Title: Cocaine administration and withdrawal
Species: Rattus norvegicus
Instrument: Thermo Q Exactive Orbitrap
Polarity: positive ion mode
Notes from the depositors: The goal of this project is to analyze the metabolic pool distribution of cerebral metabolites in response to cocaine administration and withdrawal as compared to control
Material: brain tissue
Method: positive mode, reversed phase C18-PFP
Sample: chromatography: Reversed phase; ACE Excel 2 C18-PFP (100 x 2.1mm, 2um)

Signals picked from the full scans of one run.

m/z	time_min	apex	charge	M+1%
970.1	3.82	3.4e4	1	76
988.9	3.82	3.3e4	-	-
914.3	3.82	3.3e4	-	-
216.2	3.82	3.3e4	-	-
931.9	3.82	3.2e4	-	-
912.9	3.82	3.0e4	-	-
904.6	3.82	2.8e4	-	-
967.4	3.82	2.7e4	-	-
744.2	3.83	1.2e5	1	44
165.1	3.83	8.0e4	-	-
193.2	3.83	6.6e4	-	-
460.2	3.83	4.6e4	-	-
959.2	3.83	4.2e4	-	-
969.7	3.83	3.6e4	-	-
958.4	3.83	3.3e4	-	-
899.3	3.83	3.1e4	-	-
955.5	3.83	2.9e4	1	40
455.4	3.84	6.8e4	1	30
469.9	3.84	6.8e4	1	24
450.3	3.84	6.4e4	1	33
228.0	3.84	5.4e4	-	-
964.1	3.84	5.3e4	1	61
917.6	3.84	3.0e4	-	-
916.4	3.84	2.7e4	-	-
857.6	3.84	9.2e4	-	-
458.7	3.84	6.5e4	-	-
779.7	3.84	5.5e4	-	-
952.6	3.84	5.4e4	-	-
95.4	3.85	1.0e5	-	-
317.2	3.85	8.5e4	-	-
351.1	3.85	4.9e4	-	-
316.2	3.85	4.1e4	-	-
386.2	3.85	3.4e4	-	-
842.7	3.85	3.0e4	-	-
333.2	3.86	1.0e5	-	-
725.5	3.86	3.6e4	-	-
355.3	3.86	3.1e4	-	-
716.7	3.86	2.8e4	-	-
767.0	3.86	2.8e4	1	59
206.1	3.87	9.5e4	-	-
